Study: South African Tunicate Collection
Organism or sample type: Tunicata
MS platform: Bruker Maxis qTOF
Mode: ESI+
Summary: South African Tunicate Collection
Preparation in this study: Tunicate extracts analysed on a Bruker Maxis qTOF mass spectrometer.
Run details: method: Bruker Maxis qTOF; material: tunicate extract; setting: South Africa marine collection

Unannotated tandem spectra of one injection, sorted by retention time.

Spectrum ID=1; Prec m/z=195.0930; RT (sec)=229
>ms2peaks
{124.0232, 42}
{155.9744, 52}
{168.0761, 86}
{170.0690, 42}
{174.8599, 55}
{175.0926, 47}
{178.0656, 158}
{189.1086, 41}
{193.1555, 58}
{195.0910, 1000}

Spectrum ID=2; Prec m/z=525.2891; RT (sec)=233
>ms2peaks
{204.8973, 54}
{261.0800, 41}
{462.7494, 63}
{465.2408, 57}
{499.8293, 42}
{503.8188, 47}
{525.2865, 1000}

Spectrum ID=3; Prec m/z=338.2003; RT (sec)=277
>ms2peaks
{108.8612, 328}
{135.0910, 322}
{157.0805, 617}
{249.1407, 350}
{266.1798, 378}
{293.1671, 556}
{294.1564, 483}
{322.1524, 333}
{335.2403, 322}
{338.2001, 1000}

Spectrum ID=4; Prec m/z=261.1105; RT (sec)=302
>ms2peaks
{98.9740, 210}
{99.9841, 92}
{112.1098, 79}
{158.9709, 74}
{160.0887, 68}
{205.1282, 81}
{215.1565, 88}
{259.0820, 66}
{259.1978, 70}
{261.1093, 1000}

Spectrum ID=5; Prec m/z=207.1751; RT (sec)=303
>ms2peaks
{121.0879, 57}
{122.0704, 93}
{123.0801, 86}
{135.0808, 72}
{145.0078, 79}
{176.0797, 59}
{178.1194, 71}
{187.1137, 81}
{205.1306, 123}
{207.1760, 1000}

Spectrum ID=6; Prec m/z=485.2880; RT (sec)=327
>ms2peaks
{261.1068, 1000}
{280.0919, 534}
{363.6906, 438}
{375.0963, 514}
{412.2874, 932}
{413.2621, 555}
{430.2957, 452}
{466.3097, 979}
{471.2847, 493}
{483.2631, 534}

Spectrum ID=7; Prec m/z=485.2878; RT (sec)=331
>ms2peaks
{215.1888, 400}
{237.1471, 658}
{241.1628, 419}
{261.1040, 555}
{344.6528, 413}
{349.2304, 394}
{412.2863, 1000}
{413.2846, 490}
{430.2950, 587}
{466.3161, 865}

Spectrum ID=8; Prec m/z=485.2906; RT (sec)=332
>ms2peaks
{223.0989, 342}
{245.0835, 369}
{337.2560, 390}
{372.7157, 348}
{412.2776, 502}
{413.2805, 1000}
{430.2951, 775}
{448.3081, 444}
{449.3065, 390}
{466.3186, 369}

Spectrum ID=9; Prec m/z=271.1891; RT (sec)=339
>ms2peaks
{149.1364, 49}
{210.0957, 55}
{222.1373, 48}
{235.1302, 79}
{244.1284, 74}
{253.1353, 252}
{262.1444, 83}
{267.2060, 48}
{269.1740, 51}
{271.1874, 1000}

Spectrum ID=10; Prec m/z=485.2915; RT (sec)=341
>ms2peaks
{337.2530, 240}
{412.2837, 1000}
{413.2705, 504}
{430.2958, 517}
{448.3065, 462}
{451.2785, 171}
{466.3160, 813}
{467.3200, 300}
{470.2872, 274}
{485.2899, 288}

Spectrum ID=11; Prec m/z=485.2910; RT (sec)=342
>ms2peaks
{243.1664, 294}
{307.1292, 329}
{337.2527, 573}
{412.2863, 1000}
{413.2754, 367}
{430.3000, 654}
{431.3047, 332}
{457.1707, 318}
{466.3145, 856}
{470.2839, 409}

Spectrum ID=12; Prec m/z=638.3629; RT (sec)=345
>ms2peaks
{277.1047, 126}
{279.0923, 83}
{311.1886, 229}
{312.1888, 147}
{325.1974, 84}
{333.1659, 1000}
{414.2692, 127}
{540.3844, 200}
{541.3819, 116}
{638.3623, 148}

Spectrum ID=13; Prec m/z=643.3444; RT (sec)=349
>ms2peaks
{242.7823, 30}
{270.1373, 30}
{279.0915, 42}
{333.1677, 1000}
{334.1696, 161}
{335.1819, 159}
{336.1917, 35}
{337.1053, 139}
{525.2757, 31}
{556.3666, 30}

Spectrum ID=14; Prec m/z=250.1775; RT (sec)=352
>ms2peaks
{136.0891, 384}
{137.0958, 477}
{149.0947, 1000}
{151.1090, 372}
{163.1109, 803}
{165.1306, 675}
{193.1253, 314}
{241.0436, 471}
{248.1342, 413}
{248.2079, 471}

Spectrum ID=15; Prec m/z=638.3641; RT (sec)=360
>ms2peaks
{255.1247, 112}
{311.1837, 235}
{312.1862, 127}
{333.1679, 600}
{540.3867, 769}
{541.3856, 317}
{542.3900, 131}
{635.3541, 299}
{635.8515, 185}
{638.3610, 1000}

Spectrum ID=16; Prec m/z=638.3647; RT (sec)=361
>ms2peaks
{256.1134, 111}
{311.1839, 158}
{333.1670, 514}
{522.3806, 127}
{540.3848, 966}
{541.3858, 429}
{542.3850, 145}
{635.3538, 218}
{635.8525, 133}
{638.3643, 1000}

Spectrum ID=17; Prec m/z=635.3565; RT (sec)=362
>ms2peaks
{184.0777, 123}
{255.1245, 97}
{311.1865, 211}
{312.1870, 122}
{323.2204, 89}
{333.1646, 108}
{337.1024, 134}
{540.3872, 1000}
{541.3875, 185}
{635.3551, 496}

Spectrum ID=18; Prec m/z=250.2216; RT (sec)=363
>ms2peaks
{105.0664, 183}
{136.0820, 232}
{137.0938, 243}
{148.0795, 303}
{171.1192, 199}
{193.1257, 202}
{226.0703, 238}
{248.1690, 257}
{248.2414, 312}
{250.2218, 1000}

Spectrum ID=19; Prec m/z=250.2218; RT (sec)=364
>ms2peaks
{129.0687, 346}
{135.0789, 371}
{136.0867, 371}
{149.0976, 300}
{189.0958, 333}
{193.1260, 454}
{207.1425, 396}
{248.1698, 325}
{248.2066, 342}
{250.2219, 1000}

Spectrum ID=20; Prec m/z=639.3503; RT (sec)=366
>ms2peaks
{193.1284, 105}
{237.1124, 141}
{311.1839, 246}
{333.1689, 1000}
{334.1794, 152}
{335.1871, 173}
{337.1049, 151}
{541.3710, 208}
{542.3835, 196}
{639.3455, 388}

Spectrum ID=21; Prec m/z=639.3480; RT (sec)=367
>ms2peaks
{149.0590, 132}
{237.1128, 135}
{267.1918, 133}
{311.1823, 253}
{333.1676, 1000}
{334.1718, 155}
{335.1747, 151}
{541.3743, 505}
{542.3786, 181}
{639.3488, 602}

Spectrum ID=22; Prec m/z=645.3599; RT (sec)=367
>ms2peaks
{333.1678, 1000}
{334.1677, 178}
{335.1820, 541}
{336.1843, 147}
{337.1039, 457}
{337.1764, 39}
{338.1091, 69}
{371.1697, 31}
{385.1468, 38}
{643.2540, 42}

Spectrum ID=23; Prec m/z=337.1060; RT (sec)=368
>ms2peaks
{146.1081, 35}
{193.0011, 38}
{243.0703, 39}
{293.1709, 74}
{313.1180, 35}
{319.1541, 41}
{334.1810, 42}
{335.1843, 862}
{335.2926, 138}
{337.1049, 1000}

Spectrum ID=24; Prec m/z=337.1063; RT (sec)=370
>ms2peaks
{137.0898, 40}
{253.2483, 35}
{277.1017, 39}
{293.1701, 58}
{317.1706, 46}
{319.6619, 34}
{335.1831, 214}
{335.2482, 36}
{335.2941, 90}
{337.1042, 1000}

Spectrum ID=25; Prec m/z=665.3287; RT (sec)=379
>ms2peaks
{271.0908, 147}
{299.0880, 227}
{315.0994, 119}
{333.1676, 275}
{355.1496, 1000}
{356.1509, 199}
{357.1686, 171}
{359.1343, 158}
{646.3286, 156}
{665.3243, 126}

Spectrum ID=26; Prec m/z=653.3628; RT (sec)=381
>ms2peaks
{299.1999, 47}
{333.1684, 138}
{337.1052, 1000}
{338.1074, 336}
{338.1579, 46}
{339.1147, 66}
{341.1268, 50}
{494.9149, 45}
{555.3858, 69}
{653.3616, 125}

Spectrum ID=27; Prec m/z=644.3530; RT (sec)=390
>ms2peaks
{149.0598, 71}
{333.1675, 1000}
{334.1697, 239}
{337.1042, 966}
{338.1093, 162}
{626.3487, 128}
{627.3358, 65}
{627.3897, 63}
{642.3885, 64}
{644.3530, 108}

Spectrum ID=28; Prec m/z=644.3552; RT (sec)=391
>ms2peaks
{149.0585, 120}
{317.1284, 74}
{332.1687, 66}
{333.1663, 708}
{334.1700, 79}
{337.1042, 1000}
{338.1116, 215}
{626.3599, 99}
{627.3680, 104}
{644.3493, 99}

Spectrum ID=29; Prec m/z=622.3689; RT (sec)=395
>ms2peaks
{209.1144, 66}
{256.1124, 82}
{307.1883, 91}
{333.1652, 125}
{337.1057, 258}
{524.3907, 1000}
{525.3948, 493}
{526.4058, 129}
{619.3517, 71}
{622.3688, 786}

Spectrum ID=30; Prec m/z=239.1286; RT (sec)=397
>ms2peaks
{105.0725, 533}
{107.0858, 667}
{108.0834, 600}
{122.0941, 948}
{126.0864, 1000}
{153.0528, 600}
{158.1557, 511}
{181.1212, 771}
{219.1674, 511}
{237.1908, 734}

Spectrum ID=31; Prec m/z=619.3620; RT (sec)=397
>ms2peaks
{141.0569, 160}
{337.1040, 124}
{465.3547, 214}
{483.3640, 132}
{501.3842, 136}
{524.3909, 1000}
{525.3927, 298}
{599.3510, 352}
{617.3657, 120}
{619.3575, 270}

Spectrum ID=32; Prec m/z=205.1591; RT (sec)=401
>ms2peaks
{81.0773, 446}
{123.0770, 362}
{137.0596, 346}
{145.0196, 438}
{163.0186, 592}
{163.1124, 415}
{165.1303, 415}
{170.1088, 523}
{193.1200, 438}
{205.1588, 1000}

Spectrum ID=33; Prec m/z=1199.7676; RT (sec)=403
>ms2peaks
{413.3408, 127}
{430.3675, 219}
{431.3523, 292}
{448.3776, 335}
{449.3632, 196}
{466.3877, 139}
{583.3635, 163}
{600.3862, 1000}
{601.3885, 340}
{1199.7676, 171}

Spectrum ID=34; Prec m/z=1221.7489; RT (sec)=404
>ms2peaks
{448.3837, 99}
{449.3766, 69}
{524.3909, 171}
{588.3210, 144}
{600.3831, 306}
{601.3867, 132}
{607.3135, 67}
{622.3688, 1000}
{623.3700, 350}
{1221.7422, 180}

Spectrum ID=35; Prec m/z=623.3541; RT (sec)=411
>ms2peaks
{184.0749, 120}
{333.1658, 247}
{338.1030, 85}
{505.3119, 90}
{524.3888, 90}
{525.3723, 547}
{526.3766, 196}
{605.3314, 92}
{621.4326, 82}
{623.3510, 1000}

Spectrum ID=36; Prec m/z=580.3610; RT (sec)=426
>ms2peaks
{195.1004, 141}
{301.1789, 1000}
{302.1802, 247}
{333.1669, 105}
{337.1023, 178}
{431.3532, 521}
{449.3622, 463}
{450.3617, 141}
{467.3728, 461}
{468.3789, 114}

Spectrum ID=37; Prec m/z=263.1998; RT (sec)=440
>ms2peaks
{112.0757, 619}
{122.0923, 671}
{124.0742, 992}
{136.1104, 731}
{234.2221, 604}
{247.2418, 709}
{248.2353, 507}
{261.1155, 545}
{261.1822, 1000}
{263.2036, 634}

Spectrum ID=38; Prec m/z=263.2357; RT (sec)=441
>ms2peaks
{122.0973, 797}
{126.0893, 680}
{135.0773, 656}
{138.0925, 844}
{234.2240, 696}
{235.1333, 680}
{247.2011, 696}
{248.2408, 875}
{261.1499, 688}
{261.1856, 1000}

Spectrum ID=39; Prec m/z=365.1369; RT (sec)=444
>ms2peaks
{184.0695, 38}
{215.2237, 37}
{224.0597, 39}
{230.0833, 46}
{261.0750, 37}
{317.2284, 38}
{346.3043, 50}
{363.2888, 33}
{363.3172, 49}
{365.1375, 1000}

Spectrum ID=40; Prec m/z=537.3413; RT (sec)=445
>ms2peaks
{184.0742, 95}
{271.1482, 87}
{279.1893, 92}
{281.2492, 146}
{289.1022, 74}
{301.1422, 106}
{434.2688, 79}
{531.3185, 79}
{535.7147, 74}
{537.3386, 1000}

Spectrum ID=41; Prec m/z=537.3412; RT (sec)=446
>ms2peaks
{184.0699, 132}
{259.1299, 88}
{281.2500, 100}
{303.1440, 70}
{333.1716, 177}
{337.1044, 96}
{374.2900, 81}
{534.3551, 79}
{535.3418, 76}
{537.3394, 1000}

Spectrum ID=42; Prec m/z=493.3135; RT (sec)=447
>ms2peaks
{115.0539, 82}
{166.0656, 77}
{168.0733, 98}
{184.0751, 161}
{218.8715, 77}
{281.2438, 79}
{325.2803, 93}
{351.2940, 83}
{445.2927, 77}
{493.3129, 1000}

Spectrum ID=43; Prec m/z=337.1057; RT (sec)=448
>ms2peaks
{195.0152, 60}
{222.7697, 50}
{275.2001, 78}
{285.2248, 57}
{291.2382, 52}
{318.2136, 69}
{320.2914, 65}
{335.1305, 56}
{335.1809, 105}
{337.1042, 1000}

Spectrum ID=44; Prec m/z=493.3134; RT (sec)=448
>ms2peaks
{171.1030, 70}
{184.0746, 203}
{228.2439, 76}
{281.2480, 93}
{301.1400, 79}
{343.1267, 83}
{451.2457, 80}
{491.2406, 80}
{491.3248, 81}
{493.3128, 1000}

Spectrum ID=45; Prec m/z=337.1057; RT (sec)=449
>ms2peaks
{154.9460, 53}
{161.0933, 54}
{293.1728, 72}
{318.2810, 74}
{335.1321, 90}
{335.1825, 82}
{335.2184, 69}
{335.2536, 74}
{335.2900, 48}
{337.1063, 1000}

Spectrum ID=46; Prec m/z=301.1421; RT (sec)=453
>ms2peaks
{227.1757, 49}
{248.1700, 53}
{263.1426, 67}
{271.1715, 49}
{279.3111, 49}
{282.2780, 83}
{285.1485, 111}
{286.1529, 54}
{299.1628, 1000}
{301.1437, 952}

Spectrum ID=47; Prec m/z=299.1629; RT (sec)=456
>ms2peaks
{134.1106, 63}
{159.0552, 56}
{257.1484, 139}
{257.2439, 83}
{258.2511, 72}
{259.1611, 67}
{280.2435, 61}
{280.7118, 72}
{297.2410, 84}
{299.1609, 1000}

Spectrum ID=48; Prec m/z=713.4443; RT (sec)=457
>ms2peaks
{190.0865, 58}
{365.1437, 71}
{366.1303, 77}
{379.2761, 61}
{403.2515, 44}
{421.2294, 44}
{455.2849, 56}
{564.8753, 57}
{710.4267, 72}
{713.4426, 1000}

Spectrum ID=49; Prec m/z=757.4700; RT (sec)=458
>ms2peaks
{149.0647, 90}
{184.0720, 223}
{225.1115, 86}
{339.2917, 114}
{365.1259, 117}
{421.2242, 98}
{480.3079, 114}
{515.2452, 95}
{755.9438, 93}
{757.4722, 1000}

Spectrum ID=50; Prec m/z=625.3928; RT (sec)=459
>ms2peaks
{184.0757, 39}
{200.1017, 13}
{230.1164, 17}
{264.9940, 11}
{333.1732, 14}
{337.1076, 11}
{369.1503, 16}
{484.1823, 12}
{622.4366, 12}
{625.3913, 1000}

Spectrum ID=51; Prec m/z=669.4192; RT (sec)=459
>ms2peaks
{137.0562, 15}
{156.0776, 15}
{184.0779, 24}
{337.1058, 15}
{394.2591, 17}
{395.2170, 14}
{513.1531, 16}
{561.2885, 15}
{666.4590, 13}
{669.4191, 1000}

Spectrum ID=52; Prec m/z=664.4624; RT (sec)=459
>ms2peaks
{133.0846, 178}
{149.0935, 132}
{184.0732, 168}
{351.2007, 141}
{368.1841, 139}
{603.4295, 137}
{648.4360, 146}
{661.4481, 268}
{662.4576, 232}
{664.4612, 1000}

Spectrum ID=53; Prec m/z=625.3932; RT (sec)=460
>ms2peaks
{166.0481, 13}
{184.0760, 46}
{301.1454, 18}
{337.1127, 14}
{353.1679, 13}
{365.1396, 22}
{385.1745, 14}
{604.4123, 14}
{623.3346, 16}
{625.3905, 1000}

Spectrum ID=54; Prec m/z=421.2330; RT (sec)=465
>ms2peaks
{136.0757, 103}
{146.9821, 75}
{184.0720, 45}
{217.1585, 50}
{221.0539, 66}
{235.1715, 49}
{321.1436, 45}
{322.1458, 42}
{419.3434, 78}
{421.2321, 1000}

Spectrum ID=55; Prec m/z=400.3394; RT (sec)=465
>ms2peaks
{125.0006, 111}
{137.1340, 110}
{149.1307, 112}
{199.0737, 465}
{200.0783, 102}
{299.1614, 1000}
{300.1701, 278}
{341.2732, 116}
{383.2825, 98}
{400.3419, 780}

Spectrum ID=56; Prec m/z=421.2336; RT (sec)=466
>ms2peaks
{146.9828, 108}
{184.0755, 37}
{221.0536, 84}
{302.1761, 36}
{321.1427, 78}
{322.1491, 48}
{401.3233, 71}
{419.1840, 53}
{419.2527, 80}
{421.2328, 1000}

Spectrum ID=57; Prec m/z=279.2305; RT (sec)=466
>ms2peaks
{121.0283, 37}
{149.0240, 1000}
{150.0263, 148}
{168.0275, 50}
{205.0860, 43}
{221.1185, 39}
{252.2285, 38}
{277.2160, 48}
{277.2503, 74}
{279.2311, 65}

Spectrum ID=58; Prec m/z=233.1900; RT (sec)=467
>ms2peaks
{124.0523, 172}
{137.0144, 180}
{154.9362, 177}
{166.0506, 186}
{172.0730, 180}
{179.1069, 437}
{217.1610, 214}
{229.9326, 169}
{231.1370, 259}
{233.1930, 1000}

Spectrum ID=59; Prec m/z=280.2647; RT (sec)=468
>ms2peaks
{121.0283, 76}
{149.0244, 1000}
{149.1311, 36}
{150.0270, 122}
{168.0310, 63}
{205.0864, 51}
{263.2379, 47}
{278.2158, 45}
{278.2541, 56}
{280.2649, 216}

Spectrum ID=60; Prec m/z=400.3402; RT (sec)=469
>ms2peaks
{173.1352, 181}
{184.0833, 135}
{193.0869, 82}
{199.0718, 118}
{202.0061, 78}
{222.1911, 78}
{267.0473, 81}
{299.1599, 86}
{398.3190, 100}
{400.3424, 1000}

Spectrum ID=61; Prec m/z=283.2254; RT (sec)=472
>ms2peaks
{111.0825, 79}
{150.0261, 112}
{151.0297, 104}
{245.2283, 116}
{263.2358, 89}
{264.2434, 83}
{265.2466, 85}
{281.2083, 129}
{281.2612, 214}
{283.2241, 1000}

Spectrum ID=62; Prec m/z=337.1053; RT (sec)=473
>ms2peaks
{111.0448, 78}
{145.1107, 75}
{159.0827, 82}
{263.2357, 89}
{280.2596, 154}
{293.1672, 82}
{335.1259, 808}
{335.2280, 94}
{335.2586, 75}
{337.1059, 1000}

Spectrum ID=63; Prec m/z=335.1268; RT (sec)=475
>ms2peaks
{123.1352, 44}
{129.0529, 43}
{149.0589, 41}
{199.1470, 45}
{293.1680, 42}
{318.1280, 43}
{321.2750, 51}
{333.1688, 228}
{333.2413, 137}
{335.1249, 1000}

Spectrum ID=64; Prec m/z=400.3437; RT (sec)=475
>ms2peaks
{119.0906, 41}
{144.1007, 59}
{161.1327, 54}
{199.0700, 60}
{209.1864, 47}
{255.2147, 53}
{283.2619, 42}
{297.0635, 55}
{301.1372, 40}
{400.3417, 1000}

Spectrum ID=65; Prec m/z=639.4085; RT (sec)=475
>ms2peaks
{184.0728, 242}
{302.1375, 86}
{337.1465, 68}
{338.1053, 74}
{353.1972, 82}
{365.1385, 236}
{484.2475, 74}
{636.3685, 72}
{637.4157, 99}
{639.4042, 1000}

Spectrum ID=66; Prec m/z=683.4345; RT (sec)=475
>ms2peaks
{184.0728, 100}
{301.1445, 53}
{337.1105, 70}
{358.1481, 68}
{403.1779, 50}
{403.2394, 50}
{407.2402, 70}
{554.3268, 53}
{584.3676, 52}
{683.4354, 1000}

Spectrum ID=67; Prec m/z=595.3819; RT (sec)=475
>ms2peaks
{125.0138, 122}
{184.0750, 191}
{283.2208, 197}
{301.1393, 307}
{302.1436, 118}
{319.2261, 122}
{335.1321, 166}
{337.1086, 129}
{592.4095, 139}
{595.3773, 1000}

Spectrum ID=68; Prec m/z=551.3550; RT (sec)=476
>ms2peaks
{184.0716, 95}
{186.0869, 82}
{273.1812, 87}
{301.1404, 268}
{315.1626, 67}
{330.1569, 68}
{423.2466, 69}
{465.2363, 65}
{548.3621, 87}
{551.3546, 1000}

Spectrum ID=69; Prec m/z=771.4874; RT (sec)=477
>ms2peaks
{94.0685, 63}
{107.0841, 82}
{121.0364, 61}
{184.0723, 158}
{310.1095, 61}
{379.2100, 60}
{496.2471, 66}
{500.2646, 59}
{523.4762, 59}
{771.4838, 1000}

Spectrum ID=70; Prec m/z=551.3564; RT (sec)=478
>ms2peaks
{184.0774, 77}
{186.0875, 73}
{199.0965, 84}
{273.1839, 60}
{275.1945, 54}
{301.1419, 180}
{302.1439, 112}
{339.2914, 77}
{413.3154, 58}
{551.3546, 1000}

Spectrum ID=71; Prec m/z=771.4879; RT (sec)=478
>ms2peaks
{104.1066, 143}
{138.0639, 83}
{168.0788, 99}
{184.0705, 245}
{283.0525, 85}
{301.1419, 92}
{311.0280, 81}
{359.2523, 85}
{598.3305, 87}
{771.4872, 1000}

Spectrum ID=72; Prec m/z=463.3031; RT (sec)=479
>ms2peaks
{184.0765, 139}
{230.0502, 91}
{231.1741, 144}
{301.1409, 91}
{337.1616, 121}
{353.2538, 63}
{443.3382, 66}
{460.2637, 84}
{461.2888, 95}
{463.3026, 1000}

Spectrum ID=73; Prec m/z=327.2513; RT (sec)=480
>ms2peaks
{86.0510, 74}
{189.0600, 82}
{190.1714, 91}
{285.1541, 82}
{285.2736, 96}
{307.9349, 78}
{308.2886, 75}
{315.2579, 74}
{325.2535, 88}
{327.2509, 1000}

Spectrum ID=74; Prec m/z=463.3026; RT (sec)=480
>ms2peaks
{111.0427, 64}
{127.0330, 113}
{209.1893, 118}
{215.0857, 66}
{231.1710, 85}
{257.1498, 88}
{283.2236, 77}
{307.1397, 112}
{460.2678, 73}
{463.3043, 1000}

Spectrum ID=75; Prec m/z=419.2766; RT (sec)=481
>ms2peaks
{135.0652, 74}
{152.0753, 74}
{163.1393, 85}
{209.1902, 575}
{210.1942, 196}
{293.1364, 115}
{315.1485, 80}
{402.3336, 109}
{417.2191, 87}
{419.2756, 1000}

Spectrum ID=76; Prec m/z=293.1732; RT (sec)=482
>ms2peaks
{161.0956, 90}
{165.1240, 113}
{221.1192, 108}
{275.1613, 106}
{275.2352, 120}
{277.1806, 100}
{291.1961, 146}
{291.2325, 157}
{291.2646, 109}
{293.1711, 1000}

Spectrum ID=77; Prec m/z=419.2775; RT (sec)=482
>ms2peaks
{165.0907, 77}
{184.0737, 97}
{209.1891, 1000}
{210.1931, 120}
{333.1634, 94}
{383.3347, 100}
{400.3357, 93}
{402.3343, 225}
{416.3073, 78}
{419.2758, 922}

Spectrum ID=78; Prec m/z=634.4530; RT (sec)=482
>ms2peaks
{184.0734, 1000}
{291.2245, 303}
{301.1386, 173}
{303.1478, 239}
{313.2869, 180}
{333.1707, 239}
{419.1937, 185}
{617.4308, 251}
{632.4258, 213}
{634.4447, 517}

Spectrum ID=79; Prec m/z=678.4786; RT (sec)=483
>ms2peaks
{184.0751, 365}
{283.2238, 263}
{333.1739, 269}
{337.1021, 251}
{365.1373, 347}
{366.1356, 218}
{401.2345, 444}
{455.2208, 369}
{661.4421, 272}
{678.4823, 1000}

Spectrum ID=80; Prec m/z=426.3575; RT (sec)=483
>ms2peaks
{121.1046, 79}
{152.0704, 110}
{184.0788, 122}
{221.1890, 118}
{223.2092, 82}
{271.2367, 78}
{288.2050, 95}
{340.2665, 79}
{387.7078, 79}
{426.3580, 1000}

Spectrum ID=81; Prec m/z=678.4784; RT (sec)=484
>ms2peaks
{133.0854, 268}
{168.0814, 323}
{184.0732, 773}
{247.2068, 485}
{337.1036, 237}
{365.1345, 440}
{419.1867, 268}
{586.2979, 320}
{661.4599, 258}
{678.4775, 1000}

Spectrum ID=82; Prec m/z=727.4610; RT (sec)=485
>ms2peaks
{178.1256, 28}
{182.0944, 22}
{183.1049, 23}
{184.0739, 44}
{185.1315, 31}
{394.2119, 25}
{419.1806, 26}
{475.2877, 24}
{724.5023, 40}
{727.4584, 1000}

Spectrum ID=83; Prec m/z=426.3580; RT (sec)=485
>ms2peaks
{144.1050, 87}
{149.1344, 92}
{195.0097, 87}
{221.1898, 86}
{231.1673, 131}
{235.1368, 82}
{367.2704, 96}
{368.2950, 120}
{403.2384, 90}
{426.3571, 1000}

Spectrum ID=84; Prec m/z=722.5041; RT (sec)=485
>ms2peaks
{121.0308, 137}
{147.0892, 172}
{184.0753, 639}
{247.2055, 209}
{256.1213, 135}
{292.2310, 159}
{376.2435, 143}
{401.2215, 137}
{719.4911, 228}
{722.5004, 1000}

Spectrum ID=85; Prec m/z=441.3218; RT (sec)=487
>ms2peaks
{133.0862, 123}
{184.0739, 106}
{209.1932, 131}
{231.1723, 1000}
{232.1776, 160}
{234.1922, 65}
{237.2272, 59}
{249.1871, 148}
{250.1812, 78}
{315.1781, 79}

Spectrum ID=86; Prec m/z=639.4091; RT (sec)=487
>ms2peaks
{184.0742, 38}
{186.0908, 16}
{299.0761, 21}
{333.1653, 19}
{337.1018, 16}
{361.2379, 22}
{636.4224, 17}
{636.4598, 15}
{637.4014, 18}
{639.4081, 1000}

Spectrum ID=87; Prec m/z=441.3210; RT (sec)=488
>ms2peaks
{184.0691, 66}
{209.1900, 88}
{231.1727, 1000}
{232.1766, 179}
{235.1738, 86}
{249.1868, 112}
{291.2392, 60}
{315.1774, 86}
{316.1883, 61}
{439.7694, 66}

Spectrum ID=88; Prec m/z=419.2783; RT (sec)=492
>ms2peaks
{112.0532, 21}
{153.1270, 20}
{184.0751, 19}
{209.1899, 158}
{210.1933, 48}
{293.1403, 44}
{333.1736, 27}
{383.3316, 22}
{402.3423, 55}
{419.2784, 1000}

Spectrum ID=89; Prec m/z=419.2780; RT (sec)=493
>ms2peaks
{134.0584, 29}
{135.0664, 74}
{184.0750, 34}
{209.1893, 156}
{210.1960, 40}
{293.1310, 35}
{384.3199, 25}
{402.3340, 81}
{403.3347, 30}
{419.2779, 1000}

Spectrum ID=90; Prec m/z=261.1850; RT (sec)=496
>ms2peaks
{107.0985, 89}
{121.0936, 80}
{131.0841, 96}
{147.1165, 111}
{151.1104, 78}
{189.1307, 71}
{203.1438, 116}
{217.1547, 78}
{259.2070, 203}
{261.1856, 1000}

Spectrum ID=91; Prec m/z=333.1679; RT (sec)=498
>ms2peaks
{149.0607, 113}
{182.1291, 88}
{203.1064, 63}
{205.1243, 81}
{285.2206, 74}
{311.1542, 68}
{313.1860, 74}
{317.2954, 86}
{331.2327, 268}
{333.1679, 1000}

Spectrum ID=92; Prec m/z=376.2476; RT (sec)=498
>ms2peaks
{169.1941, 192}
{170.1952, 92}
{185.0762, 107}
{239.2099, 86}
{323.1601, 91}
{335.1568, 116}
{360.3270, 99}
{374.2322, 175}
{374.3640, 110}
{376.2456, 1000}

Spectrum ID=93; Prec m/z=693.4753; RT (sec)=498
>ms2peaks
{184.0742, 380}
{305.1112, 85}
{327.1838, 85}
{349.2131, 85}
{401.2476, 81}
{443.2384, 115}
{572.0632, 94}
{605.6002, 95}
{647.8748, 81}
{693.4733, 1000}

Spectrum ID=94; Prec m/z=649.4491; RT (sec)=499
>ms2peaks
{184.0737, 205}
{297.2402, 55}
{333.1660, 53}
{337.1058, 104}
{338.1026, 50}
{349.1768, 50}
{376.2527, 53}
{381.1953, 50}
{553.8028, 38}
{649.4485, 1000}

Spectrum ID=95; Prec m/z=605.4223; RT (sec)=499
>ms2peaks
{184.0707, 103}
{185.0745, 53}
{297.2412, 78}
{301.1477, 65}
{305.2475, 90}
{309.2802, 59}
{333.1659, 57}
{333.2451, 59}
{602.3845, 53}
{605.4243, 1000}

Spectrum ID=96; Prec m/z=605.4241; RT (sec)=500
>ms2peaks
{184.0747, 51}
{297.2402, 99}
{298.2461, 71}
{323.2511, 75}
{333.1714, 86}
{333.2086, 75}
{337.1075, 57}
{371.1556, 59}
{463.3376, 51}
{605.4230, 1000}

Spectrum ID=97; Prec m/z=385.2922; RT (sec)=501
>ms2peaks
{110.0683, 73}
{137.1323, 63}
{146.0611, 71}
{181.0511, 271}
{199.0721, 60}
{201.0638, 56}
{251.1330, 61}
{339.2043, 64}
{343.1600, 80}
{385.2913, 1000}

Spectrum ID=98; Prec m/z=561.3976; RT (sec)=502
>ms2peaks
{151.0421, 62}
{184.0709, 89}
{294.2460, 61}
{297.2382, 172}
{298.2438, 53}
{307.2595, 56}
{333.1598, 52}
{337.1056, 101}
{543.4011, 64}
{561.3968, 1000}

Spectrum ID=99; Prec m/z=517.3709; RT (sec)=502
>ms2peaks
{109.0689, 52}
{184.0725, 110}
{202.0710, 50}
{223.2066, 93}
{293.1758, 95}
{293.2484, 154}
{294.2822, 49}
{297.2408, 758}
{298.2427, 166}
{517.3702, 1000}

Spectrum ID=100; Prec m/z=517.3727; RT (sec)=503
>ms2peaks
{184.0756, 56}
{223.2063, 74}
{292.2653, 59}
{293.2445, 103}
{294.2764, 81}
{297.2403, 1000}
{298.2410, 91}
{299.1678, 69}
{515.3653, 51}
{517.3699, 852}
